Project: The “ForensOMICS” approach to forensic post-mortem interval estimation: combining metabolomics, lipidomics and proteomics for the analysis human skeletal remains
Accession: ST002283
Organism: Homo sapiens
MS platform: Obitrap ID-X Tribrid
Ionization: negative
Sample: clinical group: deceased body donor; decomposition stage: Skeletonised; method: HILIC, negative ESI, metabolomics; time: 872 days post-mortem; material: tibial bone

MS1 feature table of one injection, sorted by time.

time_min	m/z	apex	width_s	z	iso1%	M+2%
2.99	1153.879	1.3e5	6	1	87	-
2.99	397.330	8.7e4	4	-	-	-
2.99	666.528	8.5e4	7	-	-	-
2.99	536.431	8.2e4	6	-	-	-
2.99	837.393	7.7e4	9	-	-	-
2.99	647.424	7.6e4	6	-	-	-
2.99	684.452	7.2e4	5	-	-	-
2.99	421.281	6.2e4	8	-	-	-
2.99	678.495	5.5e4	6	-	-	-
2.99	477.356	5.2e4	6	-	-	-
2.99	564.463	4.9e4	5	-	-	-
2.99	905.382	4.8e4	3	-	-	-
2.99	704.543	4.7e4	7	-	-	-
3.00	897.717	2.9e5	7	1	62	31
3.00	769.406	1.9e5	19	-	-	-
3.00	379.177	1.5e5	7	-	-	-
3.00	561.662	1.4e5	6	-	-	-
3.00	688.513	1.3e5	4	-	-	-
3.00	569.266	1.3e5	6	-	-	-
3.00	878.676	1.3e5	11	-	-	-
3.00	595.548	1.3e5	17	-	-	-
3.00	545.419	1.3e5	16	1	48	-
3.00	494.392	9.9e4	11	-	-	-
3.00	922.710	9.8e4	8	-	-	-
3.00	383.177	9.5e4	10	-	-	-
3.00	353.268	9.3e4	6	-	-	-
3.00	622.470	7.5e4	18	-	-	-
3.00	677.495	7.2e4	3	-	-	-
3.00	439.377	6.8e4	6	-	-	-
3.00	447.330	5.9e4	4	-	-	-
3.00	740.489	5.6e4	6	-	-	-
3.01	409.367	2.4e5	6	1	41	-
3.01	763.572	1.7e5	21	-	-	-
3.01	400.146	1.5e5	9	-	-	-
3.01	450.393	1.5e5	8	-	-	-
3.01	920.714	1.3e5	7	-	-	-
3.01	467.336	1.3e5	6	-	-	-
3.01	660.486	1.2e5	17	-	-	-
3.01	637.448	7.6e4	9	-	-	-
3.01	505.388	7.1e4	7	-	-	-
3.01	449.361	6.9e4	5	-	-	-
3.01	653.533	6.6e4	3	-	-	-
3.01	676.512	6.5e4	6	-	-	-
3.01	660.518	5.0e4	7	-	-	-
3.01	575.429	4.7e4	4	-	-	-
3.02	655.157	1.7e5	6	-	-	-
3.02	551.503	1.4e5	3	-	-	-
3.03	750.495	2.2e5	7	1	49	-
3.03	907.719	1.0e5	11	-	-	-
3.03	657.156	7.2e4	5	-	-	-
3.03	686.496	6.7e4	7	-	-	-
3.03	411.321	5.4e4	4	-	-	-
3.03	594.436	5.3e4	3	-	-	-
3.03	620.453	5.1e4	6	-	-	-
3.03	684.422	4.7e4	9	-	-	-
3.03	600.373	4.6e4	14	-	-	-
3.03	374.281	2.6e5	3	1	36	50
3.03	591.405	2.1e5	12	1	42	-
3.03	492.313	1.0e5	3	-	-	-
3.03	574.481	1.0e5	7	-	-	-
3.03	548.466	1.0e5	5	-	-	-
3.03	494.358	9.3e4	16	-	-	-
3.03	663.416	8.0e4	12	-	-	-
3.03	688.391	5.7e4	16	-	-	-
3.04	407.188	2.4e5	4	1	37	-
3.04	520.435	1.7e5	7	1	37	-
3.04	439.282	1.3e5	8	-	-	-
3.04	391.260	1.0e5	2	-	-	-
3.04	480.440	1.0e5	3	-	-	-
3.04	684.489	9.2e4	12	-	-	-
3.04	561.451	9.2e4	5	-	-	-
3.04	509.419	7.3e4	7	-	-	-
3.04	441.278	6.2e4	7	-	-	-
3.04	360.266	5.4e4	5	-	-	-
3.04	534.282	4.9e4	8	-	-	-
3.05	575.406	2.4e5	5	1	35	39
3.05	558.415	1.4e5	6	1	45	-
3.05	482.331	9.8e4	6	-	-	-
3.05	642.454	8.9e4	2	-	-	-
3.05	643.432	6.5e4	7	-	-	-
3.05	559.306	5.0e4	10	-	-	-
3.06	777.514	1.6e5	11	-	-	-
3.06	451.352	1.4e5	6	-	-	-
3.06	730.437	1.2e5	10	1	61	-
3.06	646.454	1.0e5	9	-	-	-
3.06	623.404	9.1e4	7	-	-	-
3.06	468.342	6.6e4	8	-	-	-
3.06	369.084	6.5e4	17	-	-	-
3.06	626.426	6.2e4	5	-	-	-
3.06	441.324	6.1e4	4	-	-	-
3.06	864.412	5.8e4	9	-	-	-
3.06	536.197	5.8e4	11	-	-	-
3.06	433.269	5.4e4	3	-	-	-
3.06	610.430	4.7e4	6	-	-	-
3.06	395.351	4.6e4	4	-	-	-
3.06	673.387	4.5e4	7	-	-	-
3.06	1037.819	4.1e4	14	-	-	-
3.07	725.428	1.6e5	8	1	41	-
3.07	689.431	1.4e5	11	1	40	-
3.07	711.514	7.9e4	6	-	-	-
3.07	428.336	6.0e4	5	-	-	-
3.07	600.437	5.7e4	6	-	-	-
3.07	584.415	4.9e4	2	-	-	-
3.08	676.438	2.4e5	10	-	-	-
3.08	650.423	1.9e5	7	-	-	-
3.08	711.412	9.8e4	12	1	61	-
3.08	677.482	7.3e4	9	-	-	-
3.08	717.405	6.2e4	4	-	-	-
3.08	869.367	5.5e4	5	-	-	-
3.08	452.337	5.4e4	6	-	-	-
3.08	704.475	4.9e4	6	-	-	-
3.09	481.329	2.6e5	9	-	-	-
3.09	776.511	2.6e5	10	-	-	-
3.09	649.419	2.1e5	10	-	-	-
3.09	691.386	1.6e5	9	-	-	-
3.09	733.391	9.9e4	7	-	-	-
3.09	772.483	7.0e4	13	-	-	-
3.09	703.437	6.7e4	34	-	-	-
3.09	557.397	5.2e4	8	-	-	-
3.09	625.421	4.9e4	11	-	-	-
3.09	888.699	4.7e4	5	-	-	-
3.09	1134.911	4.1e4	3	-	-	-
3.09	644.382	4.0e4	8	-	-	-
3.10	508.347	2.9e5	11	1	35	-
3.10	481.388	2.1e5	6	1	27	-
3.10	368.245	1.7e5	9	-	-	-
3.10	554.381	1.6e5	6	1	27	-
3.10	495.367	1.2e5	6	1	41	-
3.10	595.543	1.2e5	3	-	-	-
3.10	483.326	1.1e5	7	-	-	-
3.10	438.287	8.4e4	11	-	-	-
3.10	411.268	8.4e4	12	-	-	-
3.10	731.474	7.1e4	8	-	-	-
3.10	635.409	6.1e4	3	-	-	-
3.10	634.345	4.9e4	11	-	-	-
3.10	452.355	4.4e4	6	-	-	-
3.11	648.369	1.1e5	15	1	49	50
3.11	694.449	4.3e4	5	-	-	-
3.11	367.178	4.0e4	3	-	-	-
3.12	967.566	1.4e5	6	1	70	58
3.12	653.434	7.3e4	8	-	-	-
3.12	578.383	6.4e4	5	-	-	-
3.12	531.440	5.7e4	22	-	-	-
3.12	671.387	4.5e4	5	-	-	-
3.12	803.531	4.1e4	3	-	-	-
3.13	645.448	2.1e5	9	-	-	-
3.13	672.466	1.7e5	8	-	-	-
3.13	464.313	1.4e5	5	1	33	-
3.13	655.420	9.3e4	5	-	-	-
3.13	561.303	7.6e4	8	-	-	-
3.13	789.406	6.7e4	14	-	-	-
3.14	994.585	1.1e5	5	1	70	-
3.14	653.472	9.4e4	7	-	-	-
3.14	977.595	9.2e4	6	1	71	-
3.14	452.373	7.3e4	5	-	-	-
3.14	527.315	5.8e4	6	-	-	-
3.14	881.170	4.8e4	3	-	-	-
3.15	395.188	2.2e5	6	1	36	-
3.15	435.346	2.1e5	8	-	-	-
3.15	506.456	1.2e5	7	-	-	-
3.15	675.389	1.1e5	18	1	50	-
3.15	398.326	9.1e4	6	-	-	-
3.15	627.537	7.2e4	5	-	-	-
3.15	606.321	7.0e4	11	-	-	-
3.15	388.297	4.6e4	8	-	-	-
3.15	426.356	4.2e4	3	-	-	-
3.16	722.424	3.9e4	7	-	-	-
3.17	584.430	1.9e5	7	1	52	-
3.17	534.451	7.2e4	7	-	-	-
3.17	692.388	6.7e4	12	-	-	-
3.17	626.452	6.6e4	10	-	-	-
3.17	425.337	5.4e4	4	-	-	-
3.18	627.482	2.4e5	7	1	49	-
3.18	676.477	2.3e5	11	-	-	-
3.18	369.299	2.1e5	5	1	23	-
3.18	685.497	8.7e4	5	-	-	-
3.18	436.349	7.0e4	7	-	-	-
3.18	507.331	5.6e4	4	-	-	-
3.18	769.451	4.6e4	7	-	-	-
3.18	507.458	4.5e4	6	-	-	-
3.18	717.404	4.2e4	5	-	-	-
3.19	368.081	2.5e5	19	-	-	-
3.19	369.157	1.4e5	22	-	-	-
3.19	591.533	6.4e4	4	-	-	-
3.19	515.368	5.0e4	4	-	-	-
3.20	705.455	2.1e5	11	1	33	-
3.20	416.281	1.4e5	16	1	38	-
3.20	589.406	9.6e4	6	-	-	-
3.20	597.588	9.4e4	3	-	-	-
3.20	479.356	7.9e4	6	-	-	-
3.20	595.552	5.9e4	3	-	-	-
3.20	421.297	5.8e4	10	-	-	-
3.20	890.595	4.3e4	6	-	-	-
3.21	725.534	6.3e4	6	-	-	-
3.21	471.322	4.1e4	8	-	-	-
3.21	600.436	4.1e4	10	-	-	-
3.21	610.503	4.0e4	9	-	-	-
3.22	478.352	6.1e4	7	-	-	-
3.23	432.383	8.0e4	5	1	30	-
3.23	530.368	6.5e4	16	1	37	-
3.23	649.370	5.0e4	8	-	-	-
3.24	359.294	8.6e4	5	1	34	-
3.24	445.258	6.5e4	13	-	-	-
3.24	559.344	5.7e4	11	-	-	-
3.25	437.362	1.2e5	6	-	-	-
3.26	592.490	1.5e5	4	-	-	-
3.26	442.352	1.3e5	6	-	-	-
3.26	459.343	7.0e4	7	-	-	-
3.26	396.289	6.1e4	7	-	-	-
3.27	432.323	8.3e4	4	-	-	-
3.27	481.351	6.7e4	11	-	-	-
3.27	859.408	6.5e4	13	-	-	-
3.28	643.454	9.8e4	12	-	-	-
3.28	714.431	8.6e4	9	-	-	-
3.28	772.374	5.5e4	8	1	79	-
3.28	507.349	4.4e4	7	-	-	-
3.29	691.446	2.7e5	14	-	-	-
3.29	723.434	1.3e5	15	-	-	-
3.30	594.536	1.3e5	9	-	-	-
3.30	733.491	1.1e5	7	1	59	-
3.30	1040.838	9.5e4	7	1	52	-
3.30	633.340	8.6e4	11	-	-	-
3.30	1115.865	7.9e4	4	1	65	-
3.30	805.548	7.8e4	5	-	-	-
3.30	853.656	6.9e4	5	1	51	-
3.30	927.395	4.8e4	5	-	-	-
3.30	720.426	4.7e4	4	-	-	-
3.30	730.328	4.3e4	6	-	-	-
3.31	693.401	2.9e5	7	1	62	21
3.31	1161.943	2.3e5	11	1	65	-
3.31	677.434	1.4e5	6	-	-	-
3.31	892.612	1.3e5	8	1	66	-
3.31	1169.948	1.2e5	4	1	70	33
3.31	711.514	1.0e5	6	1	60	-
3.31	579.497	6.0e4	8	-	-	-
3.31	747.504	4.1e4	5	-	-	-
3.31	685.497	4.1e4	4	-	-	-
3.31	681.504	3.9e4	2	-	-	-
3.32	593.432	2.8e5	12	1	40	-
3.32	791.420	1.0e5	8	1	53	-
3.32	700.476	5.2e4	13	-	-	-
3.32	713.427	1.8e5	13	-	-	-
3.32	532.471	8.4e4	13	-	-	-
3.32	719.422	8.3e4	8	-	-	-
3.32	746.441	6.6e4	7	-	-	-
3.33	692.450	1.3e5	9	-	-	-
3.33	606.442	9.7e4	4	-	-	-
3.33	724.438	7.5e4	9	-	-	-
3.33	781.420	6.7e4	7	-	-	-
3.33	429.323	6.5e4	3	-	-	-
3.34	651.435	2.9e5	7	1	62	-
3.34	515.349	2.6e5	3	1	33	27
3.34	542.368	1.3e5	6	-	-	-
3.34	354.278	1.3e5	4	-	-	-
3.34	638.461	1.1e5	7	-	-	-
3.34	456.342	1.1e5	2	-	-	-
3.34	412.341	9.6e4	8	-	-	-
3.34	615.436	5.9e4	8	-	-	-
3.34	610.430	5.4e4	7	-	-	-
3.35	597.586	2.6e5	5	-	-	-
3.35	603.437	2.6e5	7	-	-	-
3.35	624.518	2.4e5	8	1	34	-
3.35	481.329	2.3e5	3	-	-	-
3.35	590.402	1.0e5	5	-	-	-
3.35	483.326	8.4e4	2	-	-	-
3.35	609.427	8.3e4	4	-	-	-
3.35	611.442	7.8e4	5	-	-	-
3.35	597.450	6.7e4	13	-	-	-
3.35	431.191	6.7e4	13	-	-	-
3.35	660.521	6.4e4	3	-	-	-
3.35	574.480	5.5e4	10	-	-	-
3.35	411.382	5.3e4	7	-	-	-
3.35	570.471	5.3e4	20	-	-	-
3.35	752.509	4.8e4	9	-	-	-
3.35	577.445	4.7e4	10	-	-	-
3.36	589.409	2.6e5	5	-	-	-
3.36	598.599	1.0e5	4	-	-	-
3.36	1039.835	9.2e4	15	-	-	-
3.36	803.395	8.6e4	11	-	-	-
3.36	563.466	7.5e4	10	-	-	-
3.36	594.298	6.3e4	12	-	-	-
3.36	510.426	5.0e4	4	-	-	-
3.37	403.286	1.7e5	10	1	37	-
3.37	589.482	1.6e5	6	-	-	-
3.37	636.518	1.2e5	10	-	-	-
3.37	676.549	1.2e5	4	1	33	-
3.37	933.412	1.1e5	7	-	-	-
3.37	1163.951	7.9e4	8	-	-	-
3.37	706.560	6.8e4	9	-	-	-
3.37	666.529	6.6e4	3	-	-	-
3.37	549.196	6.3e4	5	-	-	-
3.37	764.574	5.9e4	7	-	-	-
3.37	1141.919	5.8e4	6	1	98	-
3.37	514.891	4.9e4	6	-	-	-
3.37	664.515	4.8e4	6	-	-	-
3.37	1001.399	4.6e4	5	-	-	-
3.37	711.478	4.1e4	6	-	-	-
3.38	592.296	2.9e5	6	-	-	-
3.38	659.400	2.5e5	10	-	-	-
3.38	611.484	2.0e5	10	-	-	-
3.38	539.429	1.5e5	6	-	-	-
3.38	590.479	1.3e5	7	-	-	-
3.38	740.602	1.3e5	6	1	70	-
3.38	899.730	1.2e5	6	1	45	-
3.38	541.445	1.1e5	9	-	-	-
3.38	760.516	1.1e5	5	-	-	-
3.38	527.288	1.1e5	8	1	31	-
3.38	446.904	1.1e5	3	-	-	-
3.38	887.694	1.1e5	4	1	80	-
3.38	1167.933	9.6e4	9	1	57	-
3.38	687.479	9.2e4	4	-	-	-
3.38	527.314	8.7e4	5	-	-	-
3.38	422.111	8.7e4	10	-	-	-
3.38	605.476	8.3e4	10	-	-	-
3.38	535.435	7.6e4	9	-	-	-
3.38	693.453	6.9e4	8	-	-	-
3.38	677.459	6.7e4	7	-	-	-
3.38	1145.947	6.2e4	5	-	-	-
3.38	1117.917	5.9e4	4	-	-	-
3.38	690.531	5.7e4	6	-	-	-
3.38	409.367	5.6e4	9	-	-	-
3.38	666.451	5.6e4	4	-	-	-
3.38	1173.944	5.0e4	7	-	-	-
3.38	451.175	4.8e4	4	-	-	-
3.38	610.502	4.7e4	9	-	-	-
3.38	789.575	4.7e4	4	-	-	-
3.39	569.334	2.6e5	7	1	47	18
3.39	384.933	2.2e5	9	-	-	-
3.39	691.534	2.1e5	7	-	-	-
3.39	402.161	2.0e5	6	-	-	-
3.39	405.302	1.8e5	9	1	25	-
3.39	452.921	1.8e5	8	-	-	-
3.39	865.425	1.8e5	33	1	43	-
3.39	558.414	1.8e5	10	-	-	-
3.39	381.193	1.6e5	6	1	24	-
3.39	475.155	1.1e5	6	-	-	-
3.39	477.156	1.1e5	7	-	-	-
3.39	907.737	1.1e5	5	1	57	-
3.39	589.516	9.4e4	5	-	-	-
3.39	411.232	8.7e4	5	-	-	-
3.39	397.087	8.5e4	8	-	-	-
3.39	375.256	8.0e4	6	-	-	-
3.39	922.706	7.9e4	10	-	-	-
3.39	404.159	7.4e4	7	-	-	-
3.39	687.576	7.3e4	5	-	-	-
3.39	419.351	7.2e4	4	-	-	-
3.39	685.463	7.1e4	8	-	-	-
3.39	449.361	7.1e4	10	-	-	-
3.39	411.346	7.0e4	5	-	-	-
3.39	401.269	6.9e4	6	-	-	-
3.39	471.157	6.9e4	5	-	-	-
3.39	885.678	6.8e4	14	-	-	-
3.39	474.156	6.7e4	6	-	-	-
3.39	721.357	6.5e4	6	-	-	-
3.39	871.383	6.4e4	24	-	-	-
3.39	469.127	6.0e4	11	-	-	-
3.39	494.150	5.0e4	27	-	-	-
3.39	644.458	4.9e4	5	-	-	-
3.39	359.261	4.7e4	7	-	-	-
3.39	640.510	4.5e4	10	-	-	-
3.39	421.278	4.4e4	6	-	-	-
3.39	704.508	4.3e4	6	-	-	-
3.40	378.916	1.5e5	10	-	-	-
3.40	588.461	1.3e5	7	-	-	-
3.40	512.393	9.9e4	8	-	-	-
3.40	588.896	6.0e4	7	-	-	-
3.40	469.351	5.9e4	7	-	-	-
3.40	640.420	5.5e4	5	-	-	-
3.40	799.444	4.9e4	12	-	-	-
3.40	901.676	4.8e4	6	-	-	-
3.40	851.659	4.4e4	4	-	-	-
3.41	455.248	1.8e5	6	-	-	-
3.41	593.296	1.7e5	8	-	-	-
3.41	729.623	1.1e5	6	1	56	-
3.41	718.521	1.1e5	6	1	56	-
3.41	431.362	1.0e5	5	-	-	-
3.41	505.355	9.3e4	5	-	-	-
3.41	597.508	8.7e4	4	-	-	-
3.41	660.399	8.4e4	13	-	-	-
3.41	602.440	6.2e4	4	-	-	-
3.41	469.316	6.2e4	3	-	-	-
3.41	642.375	5.9e4	10	-	-	-
3.41	413.220	5.2e4	6	-	-	-
3.41	469.388	4.8e4	4	-	-	-
3.41	649.466	4.6e4	7	-	-	-
3.41	742.506	4.6e4	5	-	-	-
3.41	718.358	4.4e4	8	-	-	-
3.41	761.518	3.8e4	4	-	-	-
3.42	355.284	2.8e5	5	-	-	-
3.42	511.174	1.0e5	11	-	-	-
3.42	619.453	9.4e4	7	-	-	-
3.42	517.388	7.7e4	5	-	-	-
3.42	558.486	7.0e4	6	-	-	-
3.42	806.621	5.7e4	18	-	-	-
3.42	1073.856	4.7e4	5	-	-	-
3.42	461.361	4.5e4	4	-	-	-
3.43	498.378	9.3e4	6	-	-	-
3.43	477.368	6.6e4	6	-	-	-
3.43	439.235	4.8e4	5	-	-	-
3.43	654.538	4.6e4	7	-	-	-
